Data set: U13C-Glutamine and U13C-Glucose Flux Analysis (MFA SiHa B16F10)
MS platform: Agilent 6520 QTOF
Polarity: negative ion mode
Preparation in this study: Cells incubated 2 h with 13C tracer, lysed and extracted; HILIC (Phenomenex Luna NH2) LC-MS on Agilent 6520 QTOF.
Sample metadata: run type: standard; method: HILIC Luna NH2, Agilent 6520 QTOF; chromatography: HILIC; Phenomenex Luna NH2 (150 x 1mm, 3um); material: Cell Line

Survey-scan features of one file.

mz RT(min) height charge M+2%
408.991 12.00 1.2e3 - -
743.133 12.00 9.9e2 - -
415.829 12.02 1.3e3 - -
517.091 12.04 2.2e3 - -
546.225 12.04 1.8e3 - -
649.215 12.04 1.6e3 - -
364.825 12.04 1.3e3 - -
573.230 12.04 1.0e3 - -
541.335 12.04 9.9e2 - -
355.857 12.05 1.8e3 - -
430.967 12.05 1.2e3 - -
307.191 12.07 1.6e3 - -
346.016 12.07 1.3e3 - -
321.207 12.07 1.3e3 - -
353.027 12.07 9.4e2 - -
495.306 12.09 1.5e3 - -
211.068 12.09 1.1e3 - -
428.259 12.10 2.0e3 - -
423.275 12.10 1.4e3 - -
539.322 12.10 1.2e3 - -
455.255 12.10 1.1e3 - -
187.044 12.10 9.8e2 - -
339.192 12.12 1.7e3 - -
332.002 12.12 1.4e3 - -
634.178 12.12 9.8e2 - -
465.296 12.12 9.7e2 - -
649.223 12.14 1.6e3 - -
395.874 12.14 1.4e3 - -
211.065 12.14 9.7e2 - -
440.117 12.14 9.5e2 - -
515.334 12.15 1.3e3 - -
411.233 12.15 1.1e3 - -
574.222 12.15 1.0e3 - -
256.874 12.15 1.0e3 - -
379.255 12.15 9.9e2 - -
299.131 12.17 1.2e3 - -
482.962 12.17 1.0e3 - -
455.263 12.17 1.0e3 - -
331.998 12.19 1.9e3 - -
475.843 12.19 1.5e3 - -
547.220 12.19 1.3e3 - -
496.282 12.20 1.6e3 - -
334.849 12.20 1.2e3 - -
196.994 12.20 1.2e3 - -
571.242 12.22 2.4e3 - -
523.322 12.24 1.4e3 - -
294.184 12.24 1.1e3 - -
450.315 12.25 1.4e3 - -
535.810 12.25 1.3e3 - -
525.308 12.25 1.3e3 - -
314.984 12.25 1.2e3 - -
527.293 12.25 1.0e3 - -
515.329 12.27 1.1e3 - -
624.201 12.27 1.1e3 - -
389.980 12.27 1.1e3 - -
557.220 12.27 9.6e2 - -
423.791 12.29 1.5e3 - -
415.826 12.29 1.1e3 - -
652.190 12.29 1.0e3 - -
349.029 12.29 9.4e2 - -
425.285 12.30 1.5e3 - -
342.168 12.30 1.4e3 - -
470.262 12.30 9.8e2 - -
482.955 12.30 9.6e2 - -
246.938 12.30 9.4e2 - -
382.166 12.30 9.3e2 - -
454.270 12.32 1.9e3 - -
372.944 12.34 2.4e3 - -
368.187 12.34 1.5e3 1 -
374.865 12.34 1.3e3 - -
493.311 12.34 1.2e3 - -
450.308 12.34 1.1e3 - -
581.366 12.35 1.9e3 - -
476.840 12.35 1.2e3 - -
499.309 12.37 1.5e3 - -
187.040 12.37 1.0e3 - -
509.308 12.39 1.2e3 - -
441.803 12.40 2.0e3 - -
499.302 12.40 1.9e3 - -
537.306 12.40 9.9e2 - -
372.950 12.42 2.3e3 1 -
242.104 12.42 9.6e2 - -
475.848 12.44 1.7e3 - -
518.092 12.44 1.2e3 - -
494.967 12.44 1.1e3 3 -
194.907 12.45 1.1e3 - -
303.857 12.45 9.8e2 - -
173.078 12.45 9.6e2 - -
339.189 12.47 1.6e3 - -
670.704 12.47 1.2e3 1 -
624.212 12.47 1.0e3 - -
485.262 12.49 2.1e3 - -
342.171 12.49 1.6e3 - -
481.287 12.49 1.1e3 - -
294.181 12.49 9.5e2 - -
533.812 12.49 9.5e2 - -
365.825 12.49 9.4e2 - -
337.204 12.50 1.1e3 - -
451.938 12.50 9.4e2 - -
631.219 12.52 1.0e3 - -
409.828 12.52 9.8e2 - -
339.126 12.54 1.2e3 - -
258.925 12.55 2.4e3 - -
511.292 12.55 2.0e3 - -
423.271 12.55 1.4e3 - -
321.209 12.55 1.2e3 - -
289.057 12.55 1.0e3 - -
364.826 12.55 9.5e2 - -
552.784 12.57 2.2e3 - -
683.180 12.57 1.3e3 - -
433.834 12.57 1.3e3 - -
512.299 12.57 1.2e3 - -
311.061 12.57 9.5e2 - -
207.070 12.59 2.1e3 - -
307.192 12.59 1.2e3 - -
423.794 12.60 1.5e3 - -
339.882 12.60 1.3e3 - -
476.844 12.60 1.2e3 - -
430.972 12.60 1.2e3 - -
501.774 12.60 1.2e3 - -
256.874 12.60 1.2e3 - -
547.229 12.62 1.1e3 - -
982.994 12.64 1.5e3 - -
447.277 12.64 1.1e3 - -
428.254 12.65 2.2e3 - -
364.889 12.65 1.6e3 - -
279.161 12.65 1.4e3 - -
227.896 12.65 9.9e2 - -
394.972 12.65 9.6e2 - -
271.886 12.67 2.2e3 - -
325.021 12.67 1.7e3 - -
334.936 12.67 1.6e3 - -
130.967 12.67 1.4e3 - -
415.823 12.67 1.3e3 - -
314.984 12.67 1.2e3 - -
455.267 12.67 9.9e2 - -
372.946 12.69 2.3e3 - -
588.264 12.69 1.2e3 - -
116.929 12.69 1.1e3 - -
451.934 12.69 1.0e3 - -
211.064 12.70 1.1e3 - -
311.059 12.70 1.0e3 - -
275.169 12.70 9.8e2 - -
440.115 12.72 1.1e3 - -
297.154 12.74 2.0e3 - -
339.123 12.74 1.1e3 - -
518.096 12.74 1.1e3 - -
313.902 12.75 1.7e3 - -
496.285 12.75 1.3e3 - -
331.854 12.75 1.2e3 - -
371.040 12.75 1.2e3 - -
351.217 12.75 1.1e3 - -
268.086 12.77 1.9e3 - -
450.311 12.77 1.2e3 - -
394.903 12.79 1.5e3 - -
332.000 12.79 1.4e3 - -
196.994 12.79 1.3e3 - -
314.904 12.79 9.7e2 - -
285.048 12.80 1.5e3 - -
457.231 12.80 1.4e3 - -
278.927 12.80 1.0e3 - -
364.886 12.82 2.1e3 - -
425.283 12.82 1.5e3 - -
629.748 12.82 1.5e3 - -
421.227 12.84 9.5e2 - -
395.873 12.85 1.7e3 - -
314.986 12.85 1.3e3 - -
317.928 12.85 1.0e3 - -
476.839 12.87 1.5e3 - -
321.208 12.87 1.2e3 - -
415.822 12.87 1.2e3 - -
539.319 12.87 1.1e3 - -
355.857 12.88 1.9e3 - -
495.294 12.88 1.3e3 - -
227.897 12.88 1.0e3 - -
296.890 12.90 1.4e3 - -
630.758 12.90 1.2e3 - -
493.306 12.90 1.2e3 - -
339.191 12.92 1.8e3 - -
509.306 12.92 1.1e3 - -
536.810 12.93 1.3e3 - -
415.832 12.93 1.0e3 - -
346.018 12.93 9.7e2 - -
540.352 12.95 1.8e3 - -
342.172 12.95 1.4e3 - -
515.326 12.95 1.2e3 - -
572.241 12.95 1.1e3 - -
332.001 12.95 9.9e2 - -
398.866 12.97 2.0e3 - -
806.992 12.97 1.6e3 - -
211.064 12.97 1.0e3 - -
423.275 12.98 1.4e3 - -
481.292 12.98 1.1e3 - -
457.831 12.98 1.0e3 - -
331.852 13.00 1.3e3 - -
429.246 13.00 9.7e2 - -
518.093 13.00 9.5e2 - -
299.129 13.02 1.3e3 - -
430.973 13.02 1.2e3 - -
322.869 13.03 1.9e3 - -
